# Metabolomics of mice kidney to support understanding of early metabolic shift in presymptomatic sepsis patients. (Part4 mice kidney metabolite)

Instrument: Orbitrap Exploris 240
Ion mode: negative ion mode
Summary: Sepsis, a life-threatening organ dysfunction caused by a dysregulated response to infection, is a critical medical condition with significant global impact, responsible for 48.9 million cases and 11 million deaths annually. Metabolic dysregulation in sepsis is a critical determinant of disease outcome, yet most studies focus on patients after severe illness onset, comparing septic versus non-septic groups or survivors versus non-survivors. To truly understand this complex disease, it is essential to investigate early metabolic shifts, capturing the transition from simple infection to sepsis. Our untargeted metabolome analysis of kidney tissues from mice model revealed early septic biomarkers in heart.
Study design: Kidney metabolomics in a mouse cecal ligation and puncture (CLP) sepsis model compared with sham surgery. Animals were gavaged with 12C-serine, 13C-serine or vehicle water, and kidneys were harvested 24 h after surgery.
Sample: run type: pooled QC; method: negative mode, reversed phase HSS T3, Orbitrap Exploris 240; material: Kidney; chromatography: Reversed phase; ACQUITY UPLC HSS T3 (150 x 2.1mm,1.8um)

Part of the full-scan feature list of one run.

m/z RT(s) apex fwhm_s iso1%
358.198 402 3.2e5 3 -
333.068 402 1.9e5 5 -
570.221 402 1.8e5 3 -
379.146 402 1.6e5 3 -
384.100 402 1.6e5 3 -
411.084 402 1.5e5 3 -
709.911 402 1.4e5 3 95
386.098 402 1.4e5 3 -
342.088 402 1.2e5 3 -
529.300 402 1.0e5 4 -
489.027 402 1.0e5 3 -
414.167 402 9.8e4 3 -
540.263 402 9.2e4 3 -
754.376 402 8.8e4 3 -
328.149 402 8.7e4 3 -
359.140 402 8.7e4 3 -
146.961 402 8.6e4 132 -
563.234 402 8.6e4 3 -
394.198 402 8.1e4 3 -
572.256 402 7.9e4 3 -
199.181 402 7.4e4 3 -
348.192 402 7.0e4 2 -
479.071 402 6.9e4 3 -
371.041 402 6.8e4 3 -
883.934 402 6.3e4 3 -
543.268 402 5.9e4 3 -
335.065 402 5.9e4 3 -
444.196 402 4.4e5 3 -
539.291 402 3.9e5 3 -
364.188 402 3.0e5 5 19
481.244 402 1.8e5 3 -
559.260 402 1.7e5 3 -
440.035 402 1.7e5 3 -
487.109 402 1.5e5 3 23
633.365 402 1.5e5 3 -
791.906 402 1.5e5 3 100
373.115 402 1.3e5 3 -
409.091 402 1.3e5 3 -
458.262 402 1.2e5 3 -
436.111 402 1.1e5 3 -
283.084 402 9.5e4 3 -
419.121 402 9.0e4 3 -
389.186 402 8.5e4 3 -
409.107 402 7.0e4 3 -
430.006 402 6.3e4 3 -
503.179 403 2.0e5 3 -
428.252 403 1.7e5 3 -
521.335 403 1.6e5 3 -
425.163 403 1.5e5 3 -
202.109 403 1.2e5 3 -
334.123 403 1.1e5 3 -
517.325 403 1.0e5 2 -
627.296 403 7.7e4 3 -
404.192 404 3.1e5 3 -
676.295 404 2.0e5 3 -
392.183 404 1.0e5 5 -
131.071 404 7.4e4 3 -
542.244 404 7.3e4 6 -
363.166 404 5.9e4 3 -
405.251 404 3.3e5 3 26
371.230 404 2.6e5 3 21
518.335 404 2.1e5 3 -
225.008 404 1.8e5 8 -
797.416 404 1.6e5 3 38
529.212 404 8.5e4 5 -
685.389 404 7.3e4 3 -
341.935 404 6.9e4 5 -
377.183 404 6.3e4 3 -
549.285 404 5.8e4 5 -
259.130 405 4.0e5 3 -
492.197 405 2.8e5 3 23
334.177 405 2.6e5 3 -
604.297 405 2.3e5 3 37
350.172 405 2.2e5 3 -
526.281 405 1.7e5 3 -
536.309 405 1.3e5 3 -
553.299 405 1.3e5 3 -
486.257 405 1.0e5 3 -
416.177 405 8.7e4 3 -
384.156 405 8.6e4 3 -
207.012 405 8.5e4 3 -
570.274 405 7.0e4 5 -
490.304 405 6.7e4 3 -
158.082 405 6.5e4 5 -
215.092 406 2.5e5 3 -
414.180 406 2.3e5 3 -
521.299 406 1.6e5 2 -
598.300 406 1.5e5 2 33
656.366 406 1.4e5 2 -
357.128 406 1.2e5 3 -
320.162 406 9.8e4 3 -
378.203 406 7.9e4 3 -
403.200 406 7.7e4 4 -
452.238 406 7.7e4 3 -
374.222 406 6.7e4 3 -
592.372 406 6.4e4 2 -
412.049 406 3.0e5 3 -
391.149 406 2.7e5 3 -
415.220 406 2.0e5 3 -
447.148 406 1.7e5 3 -
792.415 406 1.4e5 3 -
379.161 406 1.2e5 3 -
372.214 406 8.3e4 3 -
168.989 406 8.2e4 3 -
379.081 406 7.6e4 5 -
478.212 406 5.7e4 4 -
628.245 407 3.1e5 3 32
550.228 407 2.6e5 3 26
677.425 407 2.0e5 3 42
533.223 407 1.9e5 3 -
159.066 407 1.6e5 3 -
577.247 407 1.4e5 3 -
560.258 407 1.4e5 5 -
357.149 407 1.3e5 3 -
612.339 407 1.1e5 3 -
455.207 407 9.7e4 3 -
115.076 407 9.0e4 3 -
482.226 407 8.1e4 3 -
474.186 407 6.9e4 3 -
307.130 407 6.8e4 3 -
762.396 408 3.1e5 3 82
549.217 408 2.6e5 3 -
528.316 408 1.9e5 3 -
471.202 408 1.5e5 4 -
485.187 408 1.1e5 3 -
846.379 408 1.1e5 3 -
496.314 408 1.1e5 3 -
692.374 408 1.0e5 3 40
407.170 408 9.5e4 3 -
457.267 408 9.3e4 3 -
498.221 408 8.4e4 3 -
835.470 408 8.2e4 3 -
780.888 408 7.2e4 3 -
465.236 408 7.0e4 4 -
481.230 408 6.6e4 3 -
314.172 408 4.0e5 3 -
458.244 408 2.3e5 3 -
428.165 408 2.1e5 3 -
483.240 408 1.4e5 3 -
344.219 408 1.4e5 3 -
424.209 408 1.4e5 3 -
540.771 408 1.1e5 3 -
441.200 408 8.1e4 6 -
112.988 408 7.0e4 5 -
506.212 408 6.4e4 3 -
391.220 409 3.6e5 3 -
728.493 409 3.2e5 3 -
392.219 409 2.6e5 3 20
366.198 409 2.0e5 3 -
499.289 409 2.0e5 3 -
461.089 409 1.7e5 2 -
798.914 409 1.2e5 3 70
670.342 409 1.1e5 3 31
378.167 409 1.1e5 3 -
430.160 409 1.1e5 3 -
465.184 409 1.1e5 3 -
942.508 409 1.0e5 3 -
396.211 409 9.4e4 3 -
387.207 409 7.8e4 3 -
464.199 409 7.7e4 3 -
428.148 409 7.1e4 3 -
491.288 410 1.8e5 3 -
516.268 410 1.6e5 3 -
748.861 410 1.5e5 3 -
544.263 410 1.2e5 3 -
643.440 410 1.1e5 2 -
503.251 410 1.1e5 3 -
557.295 410 1.1e5 2 -
837.960 410 7.4e4 3 -
606.388 410 4.3e5 3 36
592.372 410 2.2e5 2 32
684.319 410 2.0e5 3 -
428.202 410 1.7e5 3 -
171.103 410 1.2e5 5 -
594.330 410 9.9e4 3 -
494.230 410 7.2e4 3 -
463.200 410 6.5e4 3 -
499.239 411 4.2e5 3 20
412.049 411 3.8e5 5 19
391.149 411 3.6e5 4 -
421.223 411 2.7e5 3 -
663.409 411 2.6e5 3 37
570.326 411 2.4e5 3 -
545.226 411 2.1e5 4 34
606.303 411 2.1e5 3 -
385.246 411 2.0e5 3 -
204.070 411 1.9e5 3 -
345.143 411 1.9e5 5 -
230.140 411 1.8e5 2 -
377.081 411 1.6e5 5 24
472.267 411 1.6e5 3 -
646.349 411 1.6e5 2 67
431.251 411 1.6e5 3 -
467.210 411 1.5e5 3 23
448.241 411 1.5e5 3 -
578.356 411 1.5e5 3 33
529.249 411 1.4e5 6 31
709.396 411 1.2e5 3 -
964.512 411 1.2e5 3 111
654.236 411 1.1e5 3 33
543.315 411 1.1e5 3 -
313.132 411 1.0e5 3 -
367.052 411 1.0e5 5 -
406.084 411 1.0e5 3 -
413.131 411 9.9e4 5 30
431.233 411 9.7e4 5 -
693.420 411 9.2e4 3 37
385.209 411 8.9e4 3 -
477.239 411 8.8e4 3 -
247.119 411 8.7e4 3 -
579.292 411 8.1e4 2 -
423.219 411 7.8e4 3 -
418.084 411 7.3e4 3 -
903.997 411 7.1e4 3 -
445.068 411 6.9e4 4 -
644.207 411 6.4e4 3 -
420.083 411 6.2e4 4 -
387.225 411 6.0e4 3 -
472.228 411 6.0e4 6 -
300.193 412 3.8e5 3 13
415.256 412 2.3e5 3 25
474.239 412 2.3e5 3 -
515.234 412 2.0e5 9 -
542.245 412 1.5e5 3 -
357.948 412 1.1e5 3 -
679.404 412 9.8e4 3 43
464.231 412 9.5e4 3 -
706.414 412 8.3e4 3 -
624.269 412 6.3e4 4 -
491.248 412 5.9e4 4 -
516.304 412 4.4e5 3 -
470.299 412 4.2e5 3 21
748.462 412 3.4e5 3 47
529.282 412 2.7e5 3 29
394.198 412 1.7e5 4 30
340.224 412 1.4e5 3 -
462.186 412 1.3e5 3 -
384.169 412 1.3e5 3 -
591.793 412 1.3e5 3 56
311.943 412 1.1e5 3 -
451.233 412 9.5e4 5 -
402.021 412 7.9e4 4 -
428.252 412 7.4e4 3 -
584.237 413 3.8e5 3 31
443.251 413 2.8e5 3 -
172.098 413 2.1e5 3 -
514.325 413 1.2e5 3 -
131.071 413 1.1e5 5 -
755.869 413 8.9e4 3 93
585.325 413 6.8e4 3 -
525.254 413 6.7e4 3 -
575.354 413 6.7e4 3 -
371.230 414 2.7e5 5 18
521.299 414 1.5e5 3 -
703.869 414 1.1e5 3 73
588.342 414 6.4e4 3 -
330.204 414 3.8e5 3 19
357.214 414 3.8e5 4 16
289.141 414 3.4e5 3 -
401.241 414 2.5e5 7 23
357.128 414 2.2e5 3 -
243.135 414 2.0e5 3 -
214.109 414 1.9e5 4 -
428.200 414 1.5e5 6 -
362.208 414 1.4e5 3 -
444.197 414 1.1e5 3 -
198.114 414 1.0e5 3 -
350.151 414 9.9e4 3 -
279.112 414 7.6e4 2 -
387.204 414 7.0e4 5 -
943.986 414 6.9e4 3 91
189.077 414 6.7e4 3 -
411.261 414 6.4e4 3 -
642.333 415 3.2e5 3 -
564.317 415 3.2e5 3 25
454.267 415 3.0e5 3 -
528.341 415 2.7e5 3 -
591.337 415 1.9e5 2 -
516.286 415 1.9e5 3 39
405.214 415 1.6e5 5 25
574.346 415 1.1e5 2 -
628.404 415 8.9e4 3 -
587.321 415 8.0e4 3 -
600.290 416 3.7e5 3 53
650.813 416 3.7e5 3 69
648.292 416 2.1e5 3 -
626.353 416 1.9e5 3 38
658.321 416 1.9e5 3 -
206.082 416 1.8e5 3 -
675.311 416 1.7e5 3 -
740.346 416 1.5e5 3 -
726.308 416 1.5e5 3 -
174.056 416 1.4e5 3 -
372.214 416 1.4e5 6 -
456.063 416 1.3e5 3 -
437.217 416 1.2e5 8 -
414.186 416 1.1e5 3 -
159.066 416 8.5e4 5 -
671.298 416 8.1e4 3 -
650.290 416 7.6e4 3 -
464.237 416 7.0e4 3 -
445.210 416 5.7e4 4 -
348.193 416 3.3e5 3 21
358.198 416 3.0e5 4 16
529.250 416 2.4e5 3 -
344.219 416 2.2e5 5 18
430.160 416 2.2e5 3 -
451.233 416 1.5e5 3 -
762.383 416 1.4e5 3 41
543.228 416 1.3e5 3 -
478.253 416 1.0e5 3 -
744.362 416 9.1e4 3 -
475.240 416 8.4e4 2 -
689.348 416 8.2e4 3 -
143.935 416 7.7e4 26 -
458.212 416 7.5e4 5 -
961.949 416 7.1e4 3 -
492.230 416 6.7e4 3 -
479.251 416 6.5e4 4 -
465.213 416 6.4e4 3 -
447.245 416 6.4e4 7 -
660.842 417 2.2e5 3 66
201.113 417 2.2e5 3 -
547.239 417 1.9e5 3 29
274.166 417 1.6e5 3 -
384.175 417 1.5e5 3 -
406.198 417 1.4e5 3 -
747.353 417 1.1e5 3 38
469.223 417 1.1e5 3 -
433.246 418 4.1e5 3 28
827.882 418 2.3e5 3 108
653.800 418 1.3e5 3 -
683.845 418 1.2e5 3 81
506.212 418 1.0e5 3 -
164.035 418 7.8e4 3 -
438.224 418 7.6e4 4 -
333.178 418 7.5e4 3 -
792.363 418 3.2e5 4 83
563.234 418 2.9e5 3 25
378.203 418 2.6e5 3 24
485.219 418 2.1e5 4 -
429.236 418 2.0e5 4 -
362.208 418 1.7e5 3 -
616.310 418 1.7e5 3 -
433.192 418 1.4e5 3 17
391.199 418 1.3e5 5 -
512.237 418 1.2e5 3 -
389.162 418 1.1e5 2 -
660.337 418 1.0e5 3 -
495.246 418 9.3e4 3 -
508.223 418 7.6e4 2 -
492.196 418 7.3e4 3 -
487.214 418 6.6e4 2 38
472.260 419 4.3e5 3 25
471.202 419 3.0e5 3 24
435.225 419 3.0e5 3 -
758.385 419 3.0e5 3 50
364.188 419 2.7e5 3 19
245.097 419 2.1e5 3 -
498.221 419 1.7e5 3 -
867.458 419 1.5e5 3 -
242.140 419 1.2e5 3 -
481.230 419 1.2e5 3 24
494.208 419 8.7e4 3 -
349.150 419 8.0e4 4 -
586.383 420 3.9e5 3 35
756.524 420 2.6e5 3 36
236.093 420 2.5e5 3 -
498.330 420 1.2e5 3 -
406.235 420 9.8e4 6 -
276.091 420 7.4e4 3 -
612.322 420 6.0e4 3 56
685.487 420 3.8e5 3 -
378.217 420 3.4e5 3 17
515.345 420 2.5e5 3 -
334.177 420 2.4e5 3 -
405.235 420 2.2e5 3 -
684.358 420 1.8e5 3 36
752.335 420 1.3e5 3 84
127.076 420 1.3e5 3 -
676.317 420 1.2e5 3 -
318.192 420 1.1e5 3 -
401.221 420 1.0e5 3 -
199.043 420 9.1e4 3 -
726.406 420 8.7e4 3 -
196.025 420 7.4e4 3 -
317.020 420 7.3e4 3 -
103.040 420 7.3e4 4 -
478.215 420 6.8e4 3 -
410.227 420 6.4e4 3 -
240.085 420 6.3e4 4 -
399.261 420 6.3e4 6 -
587.342 420 6.2e4 3 -
350.151 421 2.2e5 3 -
244.985 421 1.9e5 4 -
358.198 421 1.7e5 3 -
529.249 421 1.1e5 3 20
180.989 421 1.0e5 4 -
872.957 421 6.5e4 3 120
429.272 421 6.4e4 3 -
